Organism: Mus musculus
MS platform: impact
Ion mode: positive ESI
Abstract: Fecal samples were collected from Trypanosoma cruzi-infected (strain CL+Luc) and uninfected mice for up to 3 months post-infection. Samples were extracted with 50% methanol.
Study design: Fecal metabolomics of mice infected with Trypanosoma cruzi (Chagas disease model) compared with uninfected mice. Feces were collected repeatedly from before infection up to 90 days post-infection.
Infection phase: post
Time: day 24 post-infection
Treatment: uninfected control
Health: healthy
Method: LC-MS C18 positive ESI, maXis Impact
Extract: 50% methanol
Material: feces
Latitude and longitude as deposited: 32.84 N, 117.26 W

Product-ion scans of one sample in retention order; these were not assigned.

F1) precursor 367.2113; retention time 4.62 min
367.2118 100, 365.2039 13, 351.1756 8, 349.1898 6, 239.1816 6, 175.1162 8, 173.1349 6, 161.1367 6, 157.1039 9, 151.0798 9, 147.1207 8, 145.1071 13, 131.0903 8, 121.1058 10, 121.0680 6, 110.0783 8, 109.0706 6, 107.0896 10

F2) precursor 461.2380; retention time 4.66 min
461.2379 100, 459.2796 8, 459.2426 6, 403.2315 12, 390.2207 29, 389.2171 93, 331.2101 16, 331.1804 8, 161.1354 5, 159.1214 8, 148.0651 9, 147.1235 8, 145.1081 6, 144.1051 14, 130.0538 12, 126.0259 6, 121.1053 5, 120.0860 6

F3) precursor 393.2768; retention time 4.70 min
375.2642 69, 357.2561 100, 328.2274 60, 271.1718 86, 253.1621 50, 243.1769 92, 225.1682 58, 215.1094 59, 201.0962 55, 187.1147 48, 173.1012 48, 169.1050 54, 147.0843 73, 145.1052 55, 121.1052 67, 107.0897 56, 105.0730 46, 93.0743 57

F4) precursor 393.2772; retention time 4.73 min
391.2112 55, 377.2325 64, 375.2664 86, 357.2595 82, 328.2286 51, 271.1727 100, 253.1641 68, 243.1771 59, 215.1097 54, 151.0808 51, 147.1209 47, 147.0841 78, 145.1060 45, 121.1056 80, 109.1036 61, 107.0900 93, 105.0729 49, 93.0738 70

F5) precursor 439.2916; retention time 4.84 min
439.2889 20, 437.2484 7, 379.2135 17, 351.0868 6, 308.0689 9, 278.1879 13, 277.1828 63, 249.1879 22, 163.0792 15, 144.1061 13, 137.0633 31, 132.0772 8, 131.0748 77, 124.0508 8, 123.0482 100, 107.0913 7, 103.0803 22, 85.0332 42

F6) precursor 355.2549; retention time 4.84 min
353.2272 80, 213.1662 76, 202.2203 65, 200.2066 86, 199.1523 80, 159.1200 89, 157.1036 61, 147.1215 85, 145.1051 91, 135.1210 78, 133.1057 100, 131.0898 79, 119.0900 57, 109.1043 54, 107.0886 75, 105.0746 65, 95.0896 72, 81.0753 52

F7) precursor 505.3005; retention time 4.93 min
505.3003 100, 503.3343 3, 503.2989 4, 447.2933 5, 434.2809 9, 433.2806 39, 411.2496 1, 385.2242 1, 375.2288 1, 373.2769 2, 356.2700 2, 355.2662 7, 273.1620 1, 193.1237 1, 157.1047 1, 149.0991 1, 147.1220 1, 121.1055 1

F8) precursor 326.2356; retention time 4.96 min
177.1318 40, 159.1221 44, 153.1320 15, 151.1168 26, 149.1374 38, 135.1195 49, 133.1051 100, 132.1054 60, 131.0892 30, 117.0747 17, 109.0695 14, 107.0899 28, 105.0745 26, 93.0739 37, 91.0580 19, 86.1008 80, 83.0543 17, 79.0586 26

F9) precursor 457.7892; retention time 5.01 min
447.2451 17, 445.2057 6, 431.2670 8, 429.2326 7, 390.2563 11, 389.2534 100, 387.2341 4, 356.2677 6, 355.2687 12, 351.1859 7, 195.1428 4, 189.1312 4, 161.1374 7, 159.1205 8, 149.0989 14, 147.1210 7, 121.1045 4, 95.0896 5

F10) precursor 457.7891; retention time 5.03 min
448.2485 8, 447.2424 27, 445.2144 7, 431.2673 13, 429.2325 9, 427.1964 7, 390.2573 13, 389.2534 100, 355.2647 16, 189.1326 6, 185.1392 6, 159.1204 13, 149.1003 16, 147.1198 6, 133.1041 6, 121.1066 12, 109.1040 7, 105.0739 6

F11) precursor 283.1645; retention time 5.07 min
271.1250 12, 233.1328 27, 224.1282 100, 215.1234 73, 206.1179 53, 203.1035 12, 203.0628 10, 200.1179 15, 197.1116 18, 196.1133 13, 187.1104 21, 159.1211 23, 147.1208 12, 145.1060 11, 131.0888 11, 105.0737 13, 95.0902 15, 93.0750 12

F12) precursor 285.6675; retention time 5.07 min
271.1244 11, 269.1098 9, 233.1334 32, 224.1284 100, 215.1232 68, 206.1182 44, 200.1175 18, 197.1123 14, 196.1106 10, 196.1016 10, 187.1102 16, 161.1365 11, 159.1207 16, 147.1205 8, 145.1047 9, 133.1057 8, 105.0742 9, 95.0900 10

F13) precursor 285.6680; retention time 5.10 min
269.1089 11, 233.1335 27, 224.1285 100, 215.1235 59, 209.1233 10, 206.1181 34, 200.1183 16, 197.1120 9, 196.0999 9, 187.1106 16, 178.1014 9, 161.1355 12, 159.1210 17, 147.1202 11, 145.1065 10, 131.0898 10, 107.0895 11, 105.0743 13

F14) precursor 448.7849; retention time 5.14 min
447.2439 100, 446.7841 7, 446.2773 8, 445.2280 14, 430.2386 12, 429.2333 32, 411.2220 7, 373.2773 7, 356.2695 8, 355.2662 31, 337.2523 6, 271.2104 5, 177.1314 5, 161.1363 11, 159.1210 20, 147.1209 11, 145.1054 9, 107.0888 6

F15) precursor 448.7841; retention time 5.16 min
447.2441 100, 446.2753 9, 445.2303 9, 430.2365 8, 429.2327 29, 411.2220 8, 356.2691 7, 355.2657 25, 253.1948 5, 161.1370 7, 159.1208 10, 147.1214 6, 145.1053 7, 140.1109 8, 138.0954 6, 133.1052 6, 124.0796 13, 121.1049 5

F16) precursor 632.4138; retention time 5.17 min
632.4139 100, 623.9123 4, 614.4010 5, 536.2391 6, 483.2645 6, 466.2572 7, 465.2531 16, 448.2463 10, 447.2435 38, 446.2834 7, 429.2317 10, 410.2645 4, 391.2889 5, 373.2765 13, 356.2704 13, 355.2657 41, 337.2540 6, 159.1210 7

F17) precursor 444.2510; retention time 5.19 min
444.2498 21, 429.2335 6, 411.2204 5, 400.2254 5, 355.2647 8, 279.1724 9, 253.1934 7, 252.1818 10, 251.1784 46, 235.1478 8, 207.1519 16, 159.1219 7, 148.0641 8, 140.1102 23, 139.0981 9, 138.0956 100, 124.0797 14, 122.0642 21

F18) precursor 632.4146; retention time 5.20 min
632.4133 100, 614.9121 6, 537.2388 9, 536.2345 27, 483.2650 11, 466.2572 6, 465.2543 27, 448.2465 13, 447.2438 47, 446.2825 7, 429.2336 12, 410.7642 6, 410.2595 6, 373.2763 23, 356.2703 14, 355.2661 60, 337.2530 11, 159.1211 9

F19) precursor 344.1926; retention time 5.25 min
344.1925 9, 280.1756 5, 241.1445 6, 240.2019 14, 240.1557 14, 239.1497 100, 223.1743 11, 222.1888 30, 187.0421 22, 175.1515 8, 169.1103 5, 155.1466 17, 139.0272 12, 133.1078 9, 131.0898 6, 123.1227 6, 119.0907 5, 95.0901 8

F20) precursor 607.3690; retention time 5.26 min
607.3681 100, 605.3217 2, 583.2253 2, 569.2409 2, 565.2172 4, 536.3519 6, 535.3466 18, 486.2618 4, 485.2613 10, 480.2492 2, 468.2474 2, 467.2489 3, 301.1625 2, 289.1576 2, 180.1099 2, 168.1067 2, 166.0915 2, 148.0787 2

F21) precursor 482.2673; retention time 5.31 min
354.2091 11, 353.2018 79, 336.1967 18, 335.1927 100, 317.1815 17, 290.1957 7, 289.1937 36, 279.1750 6, 245.1664 8, 241.1577 6, 188.1472 12, 177.1158 6, 176.1109 45, 169.1389 10, 162.1159 8, 160.0810 7, 158.1002 18, 86.1005 10

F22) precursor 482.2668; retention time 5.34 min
418.2993 4, 354.2071 14, 353.2028 75, 336.1955 17, 335.1919 100, 317.1816 16, 290.1978 4, 289.1947 16, 245.1679 4, 241.1578 13, 188.1487 6, 177.1155 4, 176.1109 18, 169.1376 5, 162.1161 12, 160.0817 5, 158.1007 6, 86.1017 5

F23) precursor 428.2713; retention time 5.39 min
411.2221 10, 373.2769 11, 356.2698 27, 355.2657 100, 337.2552 6, 287.2253 6, 261.1897 5, 247.1724 5, 245.1561 7, 227.1828 5, 213.1678 10, 199.1522 7, 161.1366 7, 159.1211 9, 147.1200 9, 145.1053 7, 133.1050 5, 85.0339 6

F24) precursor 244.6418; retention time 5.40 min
233.1337 30, 224.1283 100, 215.1227 21, 206.1188 36, 196.0973 20, 183.0896 25, 177.0890 18, 170.0828 48, 169.0744 26, 159.1200 18, 147.1206 19, 145.1060 23, 131.0892 24, 107.0893 35, 105.0745 32, 97.9711 36, 91.0590 23, 81.0748 22

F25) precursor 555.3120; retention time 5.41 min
555.3120 100, 378.2665 4, 334.2129 6, 333.2091 21, 274.1141 7, 243.1503 4, 231.1771 4, 203.1832 6, 189.1674 7, 183.0691 6, 164.0412 7, 144.1062 14, 133.1048 6, 130.0903 13, 122.0308 8, 119.0894 7, 105.0738 3, 85.0331 23

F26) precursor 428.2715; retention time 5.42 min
411.2245 10, 373.2754 10, 356.2687 24, 355.2655 100, 337.2563 7, 287.2243 5, 247.1727 7, 245.1557 6, 227.1829 6, 213.1670 9, 199.1503 8, 173.1359 5, 161.1363 7, 159.1215 8, 147.1206 6, 145.1047 8, 135.1216 5, 85.0323 10

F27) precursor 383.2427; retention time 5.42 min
383.2429 100, 381.3140 9, 381.2643 15, 367.3356 46, 364.3043 13, 363.3034 46, 351.3109 13, 350.3084 91, 348.2887 16, 346.2760 50, 292.2300 13, 275.2061 24, 163.0775 26, 151.0796 38, 149.0990 10, 147.0871 9, 121.1062 8, 72.0851 16

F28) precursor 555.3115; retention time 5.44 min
555.3110 100, 426.2687 4, 394.2977 4, 334.2120 4, 333.2091 23, 274.1140 9, 243.1505 5, 203.1824 7, 189.1672 10, 183.0691 6, 164.0414 6, 144.1059 14, 133.1056 6, 131.0741 6, 130.0895 12, 122.0312 6, 119.0892 6, 85.0329 27

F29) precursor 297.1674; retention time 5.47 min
232.1380 10, 209.0734 10, 203.1161 30, 201.0983 5, 191.0617 4, 183.0976 5, 174.0955 38, 163.0793 7, 160.0651 4, 154.0780 14, 153.0708 10, 151.0324 5, 145.0791 5, 134.0636 9, 124.0522 7, 123.0484 100, 95.0896 6, 93.0761 5

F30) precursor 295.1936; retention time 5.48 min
249.1029 8, 232.1348 8, 224.1274 19, 215.1244 8, 206.1211 5, 203.1150 25, 174.0966 19, 170.0812 7, 163.0797 7, 154.0793 14, 153.0718 5, 149.0649 5, 137.0630 9, 135.1230 5, 134.0620 7, 133.0567 6, 124.0511 6, 123.0481 100

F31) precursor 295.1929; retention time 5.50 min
249.1844 4, 232.1355 8, 224.1279 12, 209.0745 4, 203.1161 23, 191.0609 4, 174.0943 32, 163.0784 7, 154.0805 10, 153.0717 4, 145.1042 7, 145.0753 4, 137.0637 11, 125.0583 6, 124.0503 8, 123.0482 100, 109.1067 4, 107.0905 8

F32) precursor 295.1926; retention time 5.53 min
249.1017 8, 232.1369 9, 231.0927 6, 224.1280 10, 217.0791 5, 209.0753 6, 203.1155 28, 191.1073 6, 174.0947 22, 173.0832 5, 163.0758 6, 154.0797 17, 137.0630 7, 134.0649 9, 124.0529 5, 123.0481 100, 95.0894 5, 91.0595 5

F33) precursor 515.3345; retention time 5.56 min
515.3357 100, 513.3206 23, 468.2737 6, 467.2706 45, 466.2540 7, 465.2544 37, 450.2628 8, 449.2603 44, 447.2944 20, 447.2436 9, 432.2542 5, 431.2486 24, 429.2317 6, 414.2418 4, 413.2391 17, 399.3303 4, 195.1032 4, 184.0774 3

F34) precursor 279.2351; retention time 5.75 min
271.1236 33, 225.1360 100, 184.0973 33, 177.0892 25, 171.0882 21, 161.1377 26, 149.1359 21, 147.1208 35, 145.1041 25, 135.1195 27, 133.1052 28, 130.0517 25, 121.1038 25, 107.0897 54, 95.0899 67, 93.0748 33, 91.0586 25, 81.0741 35

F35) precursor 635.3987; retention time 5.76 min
635.3992 100, 565.3848 1, 564.3817 7, 563.3782 23, 536.2354 1, 337.2365 1

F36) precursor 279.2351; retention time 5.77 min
271.1246 24, 257.1094 21, 225.1365 100, 224.1287 21, 197.1059 21, 184.0978 25, 177.0891 32, 170.0818 24, 161.1356 23, 147.1210 39, 135.1209 26, 133.1051 26, 109.1053 47, 107.0905 28, 105.0749 31, 95.0897 46, 93.0737 35, 81.0745 38

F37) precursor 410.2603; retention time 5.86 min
401.2534 16, 392.2457 17, 356.2661 26, 355.2662 77, 337.2552 28, 309.2599 100, 227.1820 16, 215.1844 27, 213.1655 19, 201.1664 21, 173.1374 18, 161.1382 21, 159.1211 25, 149.1349 24, 145.1059 40, 107.0897 22, 105.0743 19, 93.0749 17

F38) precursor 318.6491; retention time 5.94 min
300.0391 24, 283.0362 12, 282.0315 100, 264.0202 34, 256.0525 28, 254.0361 17, 246.0126 18, 240.0198 25, 239.1824 24, 238.0383 16, 222.0106 56, 220.0307 13, 211.1496 11, 203.9999 28, 159.1192 13, 145.1058 18, 107.0895 19, 81.0752 13

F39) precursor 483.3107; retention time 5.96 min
483.3095 100, 481.2925 10, 478.2163 6, 467.2039 3, 460.2025 3, 435.2463 5, 409.3514 4, 355.2651 2, 353.1991 5, 336.1999 2, 335.1949 5, 333.2443 7, 209.1185 4, 203.0562 3, 189.1281 4, 162.1139 3, 149.0997 17, 121.1065 3

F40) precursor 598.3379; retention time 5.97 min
480.2796 7, 463.2744 12, 462.2685 56, 356.2695 23, 355.2663 79, 337.2557 29, 319.2443 11, 245.1565 7, 227.1442 9, 209.0654 12, 208.0642 100, 191.0566 7, 190.0535 51, 163.0622 9, 162.0586 92, 147.0671 8, 146.0636 54, 126.0255 13

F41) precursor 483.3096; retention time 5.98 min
483.3102 100, 481.2896 7, 467.2068 8, 460.2014 3, 447.2352 2, 435.2511 4, 409.3466 3, 353.2009 9, 335.1908 10, 333.2420 7, 211.1568 2, 189.1313 7, 162.1155 3, 151.0783 2, 149.1010 12, 145.1057 3, 107.0905 2, 81.0735 2

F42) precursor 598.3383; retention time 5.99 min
463.2715 23, 462.2684 71, 356.2693 20, 355.2653 79, 338.2596 9, 337.2552 37, 319.2442 12, 227.1462 10, 213.1678 8, 209.0666 10, 208.0642 89, 190.0531 66, 163.0616 12, 162.0589 100, 159.1202 7, 147.1213 7, 146.0638 48, 126.0255 11

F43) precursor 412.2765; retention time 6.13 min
395.2256 9, 358.2858 24, 357.2818 100, 275.2033 10, 261.1870 11, 249.1875 8, 247.1722 13, 215.1823 14, 195.1420 12, 161.1361 17, 149.1366 15, 147.1211 18, 135.1204 16, 133.1051 8, 121.1053 9, 119.0888 9, 109.1053 13, 95.0895 10

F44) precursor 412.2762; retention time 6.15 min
395.2260 9, 358.2851 28, 357.2816 100, 275.2037 12, 247.1724 13, 243.2147 8, 221.1574 11, 215.1828 14, 195.1413 11, 175.1526 12, 163.1510 12, 161.1362 13, 149.1368 13, 147.1210 18, 135.1199 16, 133.1063 13, 121.1058 12, 109.1061 14

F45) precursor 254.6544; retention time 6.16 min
231.0936 44, 225.1368 100, 217.0781 75, 207.0593 63, 203.0635 58, 193.0415 41, 189.0478 51, 177.0897 50, 170.0820 72, 130.0517 54, 119.0885 52, 109.1057 57, 107.0888 82, 105.0742 56, 95.0902 52, 93.0744 85, 81.0741 40, 79.0589 45

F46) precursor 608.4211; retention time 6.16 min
468.2729 6, 467.2703 22, 465.2536 4, 450.2627 13, 449.2596 42, 448.2485 4, 447.2438 15, 432.2516 4, 431.2483 17, 413.2408 4, 359.2880 4, 358.2841 25, 357.2809 100, 339.2710 4, 261.1875 3, 247.1730 4, 221.1577 4, 161.1365 4

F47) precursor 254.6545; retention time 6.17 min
225.1363 94, 217.0790 78, 207.0581 57, 203.0630 59, 193.0419 47, 184.0967 47, 178.0972 45, 177.0893 50, 170.0826 76, 130.0495 47, 119.0902 47, 109.1045 55, 107.0893 100, 105.0739 82, 95.0900 81, 93.0741 71, 91.0581 48, 81.0742 43

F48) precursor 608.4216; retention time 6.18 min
468.2725 7, 467.2694 24, 465.2557 6, 450.2627 11, 449.2589 46, 448.2470 5, 447.2443 17, 432.2517 5, 431.2498 17, 429.2355 4, 411.2668 4, 359.2881 4, 358.2850 29, 357.2810 100, 275.2042 4, 247.1725 4, 221.1562 4, 215.1830 5

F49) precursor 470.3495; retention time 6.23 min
470.3500 100, 468.2802 9, 449.2587 11, 447.2437 8, 431.2524 8, 379.2486 11, 361.2392 8, 277.2180 39, 184.0775 8, 165.1324 9, 149.1378 11, 147.1210 8, 144.1062 16, 135.1222 19, 133.1046 9, 121.1056 16, 109.1066 9, 85.0329 44

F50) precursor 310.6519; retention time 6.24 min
284.0463 17, 267.0393 15, 266.0373 100, 248.0263 53, 240.0569 29, 238.0423 38, 230.0157 19, 222.0472 22, 220.0321 25, 204.0358 15, 202.0206 17, 186.0263 11, 159.1208 9, 147.1207 10, 145.1066 9, 123.0484 26, 119.0897 10, 105.0752 12

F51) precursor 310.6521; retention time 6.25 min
284.0463 11, 267.0399 10, 266.0372 100, 248.0256 40, 240.0576 22, 238.0419 40, 230.0154 16, 222.0485 22, 220.0314 22, 213.1685 8, 204.0374 16, 202.0216 12, 199.1509 9, 159.1208 9, 147.1200 8, 145.1064 10, 123.0476 25, 107.0891 9

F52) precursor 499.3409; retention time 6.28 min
499.3413 100, 497.8048 5, 497.3236 46, 496.3112 1, 480.3200 1, 479.3119 2, 462.2611 1, 461.7932 2, 461.2906 4, 433.2874 1, 357.2811 1, 355.2657 1, 353.1982 1, 334.2471 1, 333.2421 4, 266.0345 1, 248.0285 1, 195.0074 1

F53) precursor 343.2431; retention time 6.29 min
341.3628 94, 340.3592 73, 335.1963 92, 316.2195 57, 247.0895 54, 190.0930 48, 186.2288 83, 147.1234 54, 146.0660 56, 145.1054 71, 137.0625 63, 121.1040 56, 105.0736 66, 95.0923 100, 81.0760 71

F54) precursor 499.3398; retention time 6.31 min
499.3409 100, 497.8063 18, 497.3181 59, 496.3101 3, 479.3103 3, 462.3042 2, 461.7981 5, 461.2942 13, 433.2800 1, 397.2608 1, 355.2236 2, 334.2462 2, 333.2455 4, 317.2463 1, 195.0033 1, 175.1524 1, 159.1202 1, 131.0768 1

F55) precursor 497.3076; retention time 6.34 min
497.3105 100, 495.3059 25, 479.3180 3, 467.2665 4, 461.7978 17, 461.2941 21, 449.2715 4, 367.2198 3, 353.2050 3, 337.2589 3, 333.2437 7, 230.1207 4, 184.0758 12, 149.1009 4, 131.0741 4, 123.1208 3, 109.1047 4, 86.1016 3

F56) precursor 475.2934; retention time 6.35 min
473.3294 65, 467.2687 44, 450.2635 28, 449.2604 84, 447.2488 30, 439.7834 47, 439.2818 69, 431.2461 100, 429.2295 23, 413.2395 32, 306.2843 64, 230.1199 29, 201.1006 29, 194.1139 22, 189.1306 53, 165.0952 26, 149.1013 51, 95.0901 31

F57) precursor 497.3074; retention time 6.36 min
497.3120 100, 495.3098 45, 494.3486 6, 479.3144 3, 462.2902 6, 461.7924 11, 461.2961 18, 367.2158 5, 335.1973 3, 334.2423 3, 333.2434 8, 230.1219 4, 184.0781 16, 161.1390 3, 149.1367 4, 147.1223 4, 145.1062 5, 95.0895 4

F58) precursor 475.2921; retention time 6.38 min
473.3239 47, 472.3179 22, 468.2780 22, 467.2723 47, 449.2580 97, 447.2489 28, 439.7780 32, 439.2814 44, 431.2502 100, 413.2344 34, 337.2763 53, 306.2800 40, 266.0369 32, 184.0803 34, 165.0933 31, 149.0996 65, 104.1120 29, 95.0901 36

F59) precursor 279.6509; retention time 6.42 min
240.1032 11, 228.9806 20, 216.9826 21, 198.9694 21, 190.9663 18, 184.0760 100, 180.9614 20, 172.9583 25, 154.9467 30, 149.0272 37, 136.9344 22, 131.0060 18, 125.0040 24, 112.9958 23, 107.0881 12, 105.0731 12, 104.1114 40, 86.1006 13

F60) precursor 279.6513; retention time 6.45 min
225.1360 23, 216.9824 34, 198.9712 52, 197.1045 24, 184.0768 100, 180.9632 27, 172.9574 26, 154.9463 38, 149.0266 32, 136.9343 37, 131.0063 33, 125.0027 62, 112.9942 34, 105.0732 29, 104.1114 88, 93.0751 35, 86.1022 31, 81.0736 31

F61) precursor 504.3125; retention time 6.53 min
504.3117 100, 502.3692 9, 501.3561 21, 469.3044 4, 468.8021 16, 468.3021 29, 467.2717 9, 450.2671 3, 449.2610 11, 431.2487 4, 419.1765 5, 259.1427 3, 230.1209 8, 201.0993 6, 181.0836 4, 145.1033 3, 131.0732 9, 103.0812 3

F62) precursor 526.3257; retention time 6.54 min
526.3246 100, 523.3392 2, 491.3136 7, 490.8149 17, 490.3123 34, 449.2610 3, 431.2440 2, 259.1398 2, 230.1185 2, 201.1025 6, 184.0735 2, 180.0753 2, 165.0941 5, 149.1365 2, 142.0297 6, 133.0924 2, 131.0753 9, 103.0805 2

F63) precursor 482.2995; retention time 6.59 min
482.3001 100, 480.2846 4, 479.2766 5, 464.2879 2, 463.2865 4, 453.2977 2, 446.7889 9, 446.2921 20, 333.2400 4, 316.2379 3, 308.2968 18, 203.1482 2, 201.0974 5, 181.0863 4, 174.0938 2, 149.1007 9, 133.1098 3, 131.0758 5

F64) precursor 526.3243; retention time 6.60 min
526.3262 100, 524.2986 3, 523.3055 2, 506.3190 2, 503.3008 2, 491.3197 5, 490.8165 19, 490.3141 25, 467.2538 2, 259.1447 3, 230.1224 2, 201.0992 4, 181.0863 2, 163.1526 2, 142.0300 4, 131.0743 4, 104.1132 4, 103.0782 2

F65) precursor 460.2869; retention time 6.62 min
460.2857 92, 205.1261 6, 201.0970 6, 191.1115 34, 189.1305 15, 187.1498 6, 177.0944 8, 165.0923 10, 161.1372 8, 159.1212 8, 152.0828 6, 151.0793 100, 149.1375 6, 149.0993 34, 135.1207 10, 123.1204 9, 121.1049 9, 119.0904 6

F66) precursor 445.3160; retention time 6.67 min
445.3160 100, 443.3634 1, 443.3055 1, 442.3684 1, 425.3429 1, 213.1617 1, 203.1470 2, 189.1309 10, 175.1152 2, 166.0947 1, 165.0947 8, 151.0783 3, 150.1044 2, 149.1003 13, 135.1205 1, 109.1053 2, 107.0908 1, 95.0900 1

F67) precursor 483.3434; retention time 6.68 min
483.3453 100, 481.3299 18, 481.2970 9, 465.3248 1, 464.2859 1, 463.2864 1, 446.2860 2, 423.3267 1, 333.2414 2, 308.2962 1, 189.1715 1, 177.1211 1, 175.1512 1, 151.0790 1, 149.0970 1, 145.1058 1, 133.0898 4, 89.0645 4

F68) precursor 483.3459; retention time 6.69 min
483.3458 100, 481.3295 14, 464.2807 1, 463.2847 2, 446.7924 1, 446.2909 1, 335.2036 1, 333.2451 1, 308.2924 1, 243.2138 1, 241.1567 1, 229.1179 1, 184.0774 1, 173.1352 1, 151.0815 1, 133.0893 1, 95.0892 1, 89.0650 1

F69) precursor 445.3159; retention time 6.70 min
445.3148 100, 442.3642 3, 425.3447 4, 203.1466 4, 189.1307 19, 175.1149 5, 165.0949 8, 159.1204 3, 151.0803 5, 150.1044 3, 149.1363 2, 149.1002 36, 135.1209 3, 121.1052 3, 109.1033 3, 107.0897 3, 95.0881 2, 93.0734 3

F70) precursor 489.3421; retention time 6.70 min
489.3414 100, 487.3765 15, 487.2743 2, 486.3537 2, 486.3241 1, 441.3322 2, 423.3280 1, 203.1107 2, 184.0731 1, 161.1365 1, 159.1210 2

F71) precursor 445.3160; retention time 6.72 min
445.3152 100, 425.3459 8, 203.1465 7, 190.1331 4, 189.1313 28, 175.1158 8, 165.0957 6, 161.1373 4, 151.0794 7, 150.1027 7, 149.1362 3, 149.0998 44, 147.1226 4, 145.1070 3, 135.1207 3, 133.1059 3, 123.1213 4, 121.1045 3

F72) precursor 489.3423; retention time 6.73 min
489.3419 100, 487.3766 22, 487.3118 3, 486.3213 3, 463.2426 1, 453.7929 3, 453.2924 2, 445.2247 1, 287.0697 3, 221.1235 2, 175.1188 2, 165.0938 2, 135.1211 1, 131.0717 2, 95.0910 2

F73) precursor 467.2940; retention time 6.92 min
467.2929 100, 465.2990 27, 464.3171 4, 447.2602 2, 438.2888 7, 390.2774 4, 331.1750 2, 315.2320 3, 311.3091 2, 310.3151 4, 293.3058 15, 292.3026 20, 241.2022 2, 191.1105 3, 189.1299 13, 150.1036 3, 149.1364 3, 149.0991 18

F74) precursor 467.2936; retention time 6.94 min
467.2943 100, 465.2979 29, 438.8018 3, 438.2857 3, 389.2209 3, 311.3183 4, 310.3160 3, 293.3107 5, 292.3033 20, 213.1642 3, 189.1315 8, 165.0911 3, 155.0164 3, 149.1355 4, 149.1001 6, 145.1036 3, 137.1367 4, 95.0889 3
